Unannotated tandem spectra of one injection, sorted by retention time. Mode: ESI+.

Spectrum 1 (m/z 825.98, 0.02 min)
strong (>30%): 825.97
weak (<5%): 823.03 822.02 622.04

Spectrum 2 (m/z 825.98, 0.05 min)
strong (>30%): 825.96
weak (<5%): 823.02 822.02 695.94

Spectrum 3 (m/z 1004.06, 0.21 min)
strong (>30%): 943.99 86.10 84.09
medium (5-30%): 945.00 922.01

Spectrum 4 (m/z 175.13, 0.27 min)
strong (>30%): 174.98 70.07
medium (5-30%): 172.98 158.97 156.97 142.99 140.96 138.96 133.98 78.99

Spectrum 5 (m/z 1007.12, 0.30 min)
strong (>30%): 943.99 922.01 86.10 84.09
medium (5-30%): 1006.96 944.99 923.02 88.12 87.11

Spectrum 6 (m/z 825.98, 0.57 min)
strong (>30%): 825.97
medium (5-30%): 822.02
weak (<5%): 825.88 823.02 693.94

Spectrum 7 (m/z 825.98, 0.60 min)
strong (>30%): 825.97
medium (5-30%): 823.01
weak (<5%): 824.01 822.01

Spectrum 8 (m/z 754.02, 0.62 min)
strong (>30%): 711.96
medium (5-30%): 714.96 713.96 712.96 706.01 623.04 622.04 579.94

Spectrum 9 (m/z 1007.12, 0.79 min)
strong (>30%): 1006.97 943.99 922.01 86.10 84.09
medium (5-30%): 945.00 923.01 85.09

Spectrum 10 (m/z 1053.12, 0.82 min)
strong (>30%): 922.01
medium (5-30%): 923.01 129.06
weak (<5%): 1005.95 924.02

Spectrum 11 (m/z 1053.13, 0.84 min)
strong (>30%): 922.01
medium (5-30%): 923.01 129.06
weak (<5%): 1005.96

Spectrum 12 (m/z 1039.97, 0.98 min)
strong (>30%): 1039.95 923.02 922.01
medium (5-30%): 1039.85 995.96

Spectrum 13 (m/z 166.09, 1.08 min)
strong (>30%): 120.09 103.06
medium (5-30%): 121.09 105.05 104.06 91.06
weak (<5%): 107.06 93.07 84.96 79.06

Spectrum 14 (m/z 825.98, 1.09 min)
strong (>30%): 825.97
weak (<5%): 823.04 693.94

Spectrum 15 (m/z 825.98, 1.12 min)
strong (>30%): 825.97
weak (<5%): 825.85 823.02 822.02 747.01

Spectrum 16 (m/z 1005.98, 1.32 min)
strong (>30%): 1005.96 943.99 86.10 84.09
medium (5-30%): 945.00 922.00

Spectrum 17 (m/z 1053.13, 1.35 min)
strong (>30%): 922.01
medium (5-30%): 1005.97 923.01 129.06
weak (<5%): 132.11

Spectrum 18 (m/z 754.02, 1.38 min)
strong (>30%): 711.96
medium (5-30%): 754.00 713.96 712.96 622.03

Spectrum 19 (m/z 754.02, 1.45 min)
strong (>30%): 713.95 711.96
medium (5-30%): 714.95 712.95 622.03
weak (<5%): 129.06

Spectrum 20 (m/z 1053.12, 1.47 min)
strong (>30%): 922.01
medium (5-30%): 923.01 132.11 129.06
weak (<5%): 924.02

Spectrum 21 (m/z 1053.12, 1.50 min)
strong (>30%): 922.01
medium (5-30%): 923.02 129.06

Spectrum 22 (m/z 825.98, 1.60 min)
strong (>30%): 825.97
weak (<5%): 823.02 822.01 693.96 581.93

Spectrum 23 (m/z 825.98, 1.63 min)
strong (>30%): 825.97
weak (<5%): 823.03 822.03 693.95

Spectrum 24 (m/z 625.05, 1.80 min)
strong (>30%): 622.03
medium (5-30%): 623.03 540.01

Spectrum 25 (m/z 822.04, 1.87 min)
strong (>30%): 822.02

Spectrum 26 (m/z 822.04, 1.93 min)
strong (>30%): 822.02

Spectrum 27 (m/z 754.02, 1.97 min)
strong (>30%): 713.96 711.96
medium (5-30%): 714.98 712.96 623.02 622.03

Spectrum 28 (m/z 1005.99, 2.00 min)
strong (>30%): 1005.96 943.99 86.10
medium (5-30%): 945.00 922.01 84.09
weak (<5%): 943.85 85.09 82.07

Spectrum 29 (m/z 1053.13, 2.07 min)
strong (>30%): 922.01
medium (5-30%): 1047.94 1005.97 923.01 921.92 129.06

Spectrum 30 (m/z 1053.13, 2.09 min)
strong (>30%): 922.01
medium (5-30%): 923.01 129.06
weak (<5%): 1005.96

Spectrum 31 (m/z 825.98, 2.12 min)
strong (>30%): 825.97
medium (5-30%): 822.02
weak (<5%): 823.00 747.02 693.95

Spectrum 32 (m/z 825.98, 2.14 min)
strong (>30%): 825.97
medium (5-30%): 825.86 822.02
weak (<5%): 825.80

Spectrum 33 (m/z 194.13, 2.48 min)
strong (>30%): 135.05 107.05
medium (5-30%): 136.05 123.97 109.96 108.06 107.96 98.06

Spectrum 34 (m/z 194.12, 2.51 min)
strong (>30%): 135.05 107.05
medium (5-30%): 194.12 154.08 123.97 109.96 107.97
weak (<5%): 98.07

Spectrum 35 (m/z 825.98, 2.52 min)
strong (>30%): 825.97
weak (<5%): 823.03 822.01

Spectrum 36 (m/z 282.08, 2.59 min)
strong (>30%): 238.09 210.06
medium (5-30%): 282.08 239.09 210.10 182.06
weak (<5%): 211.10

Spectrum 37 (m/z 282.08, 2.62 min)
strong (>30%): 238.09
medium (5-30%): 282.08 239.09 210.09 210.06 182.06
weak (<5%): 211.06

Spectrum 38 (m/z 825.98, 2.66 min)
strong (>30%): 825.96
medium (5-30%): 823.01
weak (<5%): 693.95

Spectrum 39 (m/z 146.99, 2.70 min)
strong (>30%): 123.97 121.97 64.93 62.94
medium (5-30%): 133.96 131.97
weak (<5%): 122.98

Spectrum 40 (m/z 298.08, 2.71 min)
strong (>30%): 298.07 210.06 182.06
medium (5-30%): 280.06 270.08 254.08 254.05 252.07 224.07 196.08

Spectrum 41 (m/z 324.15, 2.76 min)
strong (>30%): 262.15 234.12 164.11
medium (5-30%): 280.16 263.15 235.12 233.11 216.11 188.11 165.11

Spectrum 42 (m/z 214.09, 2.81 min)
strong (>30%): 214.09 212.07 186.06
medium (5-30%): 202.05 187.06 184.08 158.06
weak (<5%): 156.05 119.07 84.96

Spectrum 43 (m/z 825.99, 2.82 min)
strong (>30%): 825.97
medium (5-30%): 823.02
weak (<5%): 822.03 622.03

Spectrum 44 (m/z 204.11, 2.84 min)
strong (>30%): 176.11
medium (5-30%): 204.11 177.11 148.08

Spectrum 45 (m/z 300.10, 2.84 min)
strong (>30%): 282.08 238.09 210.09 210.06
medium (5-30%): 300.09 283.08 256.10 239.09 212.11 182.06

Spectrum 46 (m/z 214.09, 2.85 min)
strong (>30%): 214.09 212.07 186.06
medium (5-30%): 202.06 187.06 130.07
weak (<5%): 184.08 184.04 158.07 84.97

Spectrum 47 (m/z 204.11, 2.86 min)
strong (>30%): 176.11
medium (5-30%): 204.11 177.11 148.08

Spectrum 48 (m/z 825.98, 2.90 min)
strong (>30%): 825.97
medium (5-30%): 823.01 822.02 581.94

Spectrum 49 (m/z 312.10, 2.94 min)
strong (>30%): 312.09 254.05 210.06 182.06
medium (5-30%): 255.05 211.06 183.07

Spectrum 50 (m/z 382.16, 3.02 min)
strong (>30%): 382.15 364.14
medium (5-30%): 365.15 346.13 336.11 318.10 300.09 292.12 152.11 151.10

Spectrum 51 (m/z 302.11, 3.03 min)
strong (>30%): 258.12 240.11 198.10
medium (5-30%): 241.11 199.10
weak (<5%): 212.11

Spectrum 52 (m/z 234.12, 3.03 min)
strong (>30%): 206.12 204.11 176.11
medium (5-30%): 234.12 203.10 202.09 191.10 177.11 175.10 174.10

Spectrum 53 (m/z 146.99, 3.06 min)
strong (>30%): 123.97 121.97 64.93 62.94
medium (5-30%): 133.96 131.97
weak (<5%): 124.97 122.97

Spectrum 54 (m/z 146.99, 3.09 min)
strong (>30%): 123.97 121.97 64.93 62.94
medium (5-30%): 133.96 131.96

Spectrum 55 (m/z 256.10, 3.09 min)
strong (>30%): 238.09 212.11 184.08
medium (5-30%): 239.09 213.11 211.06 210.09 210.06 183.07 182.06

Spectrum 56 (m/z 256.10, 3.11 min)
strong (>30%): 238.09 212.11 184.08
medium (5-30%): 239.09 213.12 210.10 210.06 182.06
weak (<5%): 198.10 183.07

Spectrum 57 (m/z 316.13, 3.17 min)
strong (>30%): 272.13 240.11
medium (5-30%): 273.13 241.11 213.11 212.11 199.10 198.09 184.08

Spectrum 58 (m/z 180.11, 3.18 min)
strong (>30%): 180.11 162.10 152.11 134.10 124.08
medium (5-30%): 153.11 135.11 124.12 106.07 96.09

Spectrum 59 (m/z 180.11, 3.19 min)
strong (>30%): 180.11 162.10 152.11 134.10 124.08
medium (5-30%): 153.11 124.12 120.08 106.07 96.09

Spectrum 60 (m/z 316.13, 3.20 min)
strong (>30%): 272.13 240.11 198.10
medium (5-30%): 241.11 199.10
weak (<5%): 273.13 212.11

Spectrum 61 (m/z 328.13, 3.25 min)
strong (>30%): 310.11 282.08 238.09
medium (5-30%): 284.13 283.09 256.10 239.09 212.11 210.09 210.06

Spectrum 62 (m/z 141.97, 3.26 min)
strong (>30%): 121.97 62.94
medium (5-30%): 131.96

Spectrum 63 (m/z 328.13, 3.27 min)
strong (>30%): 310.11 282.08 238.09
medium (5-30%): 328.12 284.13 283.08 239.09 212.11 210.09 210.06

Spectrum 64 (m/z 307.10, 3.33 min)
strong (>30%): 307.09 241.11 204.05 184.01 148.05 124.09 123.08 120.05
medium (5-30%): 238.09 136.04

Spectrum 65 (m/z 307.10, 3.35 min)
strong (>30%): 307.09 282.08 241.11 238.09 204.05 184.01 148.05 124.09 123.08 120.05

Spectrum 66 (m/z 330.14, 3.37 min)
strong (>30%): 240.11
medium (5-30%): 286.15 241.11 212.11 198.10
weak (<5%): 258.12

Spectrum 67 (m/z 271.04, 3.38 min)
strong (>30%): 156.02 108.05 92.05
medium (5-30%): 157.02 116.03 110.06 109.05
weak (<5%): 93.06

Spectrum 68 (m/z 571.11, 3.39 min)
strong (>30%): 301.08
medium (5-30%): 303.07 302.08 293.02 279.09

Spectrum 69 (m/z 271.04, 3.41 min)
strong (>30%): 156.02 108.05 92.05
medium (5-30%): 157.02 116.03 110.06 109.05
weak (<5%): 120.06 93.06

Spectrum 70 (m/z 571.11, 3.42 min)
strong (>30%): 301.08
medium (5-30%): 303.08 302.08 293.02

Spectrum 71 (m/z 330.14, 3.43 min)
strong (>30%): 286.15 240.10 198.09
medium (5-30%): 241.11 212.11 199.10
weak (<5%): 287.15 258.11

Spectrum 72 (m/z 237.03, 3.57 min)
strong (>30%): 186.00 104.05
medium (5-30%): 214.01 196.00 189.89 188.00 183.99 121.97 105.06 62.93

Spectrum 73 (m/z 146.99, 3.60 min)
strong (>30%): 123.97 121.97 64.93 62.94
medium (5-30%): 133.96 131.97
weak (<5%): 122.97

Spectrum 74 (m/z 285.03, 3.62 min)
strong (>30%): 156.02 108.05 92.05
medium (5-30%): 157.02 130.02 110.06 109.05

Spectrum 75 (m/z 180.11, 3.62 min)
strong (>30%): 180.11 162.10
medium (5-30%): 163.10 135.11 134.10 120.09 108.09 106.07
weak (<5%): 152.07 119.08

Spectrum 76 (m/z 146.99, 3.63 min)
strong (>30%): 123.97 121.97 64.93 62.94
medium (5-30%): 133.96 131.97

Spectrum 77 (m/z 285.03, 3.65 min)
strong (>30%): 156.02 108.05 92.05
medium (5-30%): 157.02 130.02 110.06 109.05

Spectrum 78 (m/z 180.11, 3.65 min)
strong (>30%): 180.11 162.10
medium (5-30%): 163.10 152.07 135.11 134.10 134.06 120.09 119.08 106.07

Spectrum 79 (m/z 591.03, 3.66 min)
strong (>30%): 307.01
medium (5-30%): 325.02 309.00 308.01 156.02
weak (<5%): 377.00 285.03

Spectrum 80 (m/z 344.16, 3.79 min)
strong (>30%): 344.15 312.13 298.11 266.08 240.10 198.09 185.12
medium (5-30%): 313.13 299.11 267.09

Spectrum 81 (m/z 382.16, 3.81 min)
strong (>30%): 338.16 292.12 222.12 204.11 194.09 176.11
medium (5-30%): 364.14 320.15 293.12 246.12

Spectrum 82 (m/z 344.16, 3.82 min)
strong (>30%): 312.13 298.11 266.09 198.10 185.12
medium (5-30%): 344.15 299.12 240.10 199.10 105.04

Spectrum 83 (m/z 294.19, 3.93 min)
strong (>30%): 276.18 231.12 216.10 215.09 205.10
medium (5-30%): 277.18 232.12 229.10 217.10 191.09

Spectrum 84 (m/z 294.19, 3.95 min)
strong (>30%): 276.18 231.12 216.10 215.09
medium (5-30%): 277.18 217.10 205.10 203.09 191.09 153.07

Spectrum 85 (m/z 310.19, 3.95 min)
strong (>30%): 310.18 229.10 219.12 217.11 205.10 191.09
medium (5-30%): 247.11 203.09 193.10 192.10

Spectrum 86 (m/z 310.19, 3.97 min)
strong (>30%): 310.18 229.11 219.12 217.10 205.11 191.09
medium (5-30%): 247.11 193.10 192.09 178.08

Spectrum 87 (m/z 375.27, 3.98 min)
strong (>30%): 332.12
medium (5-30%): 350.13 333.12 273.10 272.10 255.09 245.10 201.12
weak (<5%): 200.11

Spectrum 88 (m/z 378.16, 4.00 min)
strong (>30%): 332.12
medium (5-30%): 350.13 333.12 290.10 273.10 272.09 245.11 244.10 201.12 194.12

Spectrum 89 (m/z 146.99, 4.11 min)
strong (>30%): 123.97 121.97 64.93 62.94
medium (5-30%): 133.96 131.96

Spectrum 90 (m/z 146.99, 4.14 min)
strong (>30%): 123.97 121.97 64.93 62.94
medium (5-30%): 133.96 131.97 122.97

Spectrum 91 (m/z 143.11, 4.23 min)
strong (>30%): 121.97 62.94
medium (5-30%): 131.97

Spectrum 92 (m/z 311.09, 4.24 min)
strong (>30%): 156.08 156.02 108.05
medium (5-30%): 311.08 245.11 218.03 157.08 155.07 154.07 92.05

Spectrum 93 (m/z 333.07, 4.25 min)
strong (>30%): 333.07
medium (5-30%): 156.08 156.01
weak (<5%): 331.21 245.11 227.20 177.06 156.06 108.05

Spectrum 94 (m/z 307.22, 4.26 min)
strong (>30%): 156.08 156.02 108.05
medium (5-30%): 245.11 218.03 173.06 155.07 154.07 141.06 92.05

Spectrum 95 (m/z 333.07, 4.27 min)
strong (>30%): 333.07
medium (5-30%): 248.06 230.05 177.06 157.08 156.08 156.02 108.05 92.05
weak (<5%): 331.21

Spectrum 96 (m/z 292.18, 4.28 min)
strong (>30%): 229.10 219.12 204.10 191.09 178.08
medium (5-30%): 292.17 230.11 228.10 217.10 91.06

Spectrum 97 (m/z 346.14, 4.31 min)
strong (>30%): 300.09
medium (5-30%): 318.10 301.09 282.08 272.09 200.11
weak (<5%): 283.08 158.06

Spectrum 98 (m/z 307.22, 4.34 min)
strong (>30%): 156.08 156.02 108.05
medium (5-30%): 245.11 173.06 171.02 155.02 154.07 153.01 92.05

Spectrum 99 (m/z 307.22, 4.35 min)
strong (>30%): 156.08 108.05
medium (5-30%): 245.11 173.06 171.02 156.02 155.02 154.07 110.06 92.05

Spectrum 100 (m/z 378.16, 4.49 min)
strong (>30%): 216.11
medium (5-30%): 218.12 217.11 188.11
weak (<5%): 204.11 160.11

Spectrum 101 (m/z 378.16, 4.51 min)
strong (>30%): 216.11
medium (5-30%): 218.12 217.11 188.11 160.12

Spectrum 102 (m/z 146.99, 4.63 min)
strong (>30%): 123.97 121.97 64.93 62.94
medium (5-30%): 133.96 131.97

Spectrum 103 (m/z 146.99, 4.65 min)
strong (>30%): 123.97 121.97 64.93 62.94
medium (5-30%): 133.96 131.96
weak (<5%): 122.97

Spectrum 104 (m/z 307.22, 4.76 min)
strong (>30%): 171.02 155.02
medium (5-30%): 156.02 153.01 137.01 121.02
weak (<5%): 173.01 172.02 157.01 156.08

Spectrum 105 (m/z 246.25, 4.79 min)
strong (>30%): 246.25
medium (5-30%): 228.24 202.22 175.01 106.09 88.08
weak (<5%): 244.10 193.02 104.98 70.06

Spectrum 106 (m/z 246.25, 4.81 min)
strong (>30%): 246.25
medium (5-30%): 244.10 228.24 106.09 88.08
weak (<5%): 202.22 193.02 175.00 102.10 70.07

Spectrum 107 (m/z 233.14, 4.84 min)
strong (>30%): 233.14 218.11 217.10 205.10 204.10 203.09 191.09 178.08 105.07 91.06

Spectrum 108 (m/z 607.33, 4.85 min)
strong (>30%): 278.19
medium (5-30%): 279.20 233.14

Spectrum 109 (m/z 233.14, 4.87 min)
strong (>30%): 233.14 218.11 217.10 205.10 204.10 203.09 191.09 178.08 117.07 91.06

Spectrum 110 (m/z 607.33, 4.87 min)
strong (>30%): 278.19
medium (5-30%): 279.20 233.14

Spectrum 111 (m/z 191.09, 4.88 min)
strong (>30%): 191.09 107.97 105.97
medium (5-30%): 189.07 178.08 167.97 165.07 144.95 135.05 121.97

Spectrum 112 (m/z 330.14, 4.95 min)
strong (>30%): 300.09 284.09 282.08
medium (5-30%): 302.10 301.09 285.10 283.08 254.08 226.09 198.09

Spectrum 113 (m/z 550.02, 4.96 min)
strong (>30%): 151.99 133.97 115.96
medium (5-30%): 540.52 527.00 121.96 113.97

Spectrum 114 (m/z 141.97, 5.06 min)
strong (>30%): 121.97 62.94
medium (5-30%): 131.97
weak (<5%): 100.90 98.90

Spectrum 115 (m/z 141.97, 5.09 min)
strong (>30%): 121.97 62.94
medium (5-30%): 131.97

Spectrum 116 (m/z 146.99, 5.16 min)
strong (>30%): 123.97 121.97 64.93 62.94
medium (5-30%): 133.96 131.97

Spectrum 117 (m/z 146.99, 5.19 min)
strong (>30%): 123.97 121.97 64.93 62.94
medium (5-30%): 133.96 131.97
weak (<5%): 122.97

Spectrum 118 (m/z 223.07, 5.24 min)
strong (>30%): 209.01
medium (5-30%): 211.01 210.02 207.04 191.01 180.99 171.02 169.03 141.93 73.05

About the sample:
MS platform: impact
Study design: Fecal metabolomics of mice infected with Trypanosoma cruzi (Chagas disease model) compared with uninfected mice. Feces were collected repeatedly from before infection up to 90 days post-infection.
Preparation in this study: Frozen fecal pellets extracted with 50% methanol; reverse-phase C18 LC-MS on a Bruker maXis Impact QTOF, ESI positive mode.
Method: LC-MS C18 positive ESI, maXis Impact
Run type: pooled QC
Keywords: Chagas, fecal, Trypanosoma cruzi
Repository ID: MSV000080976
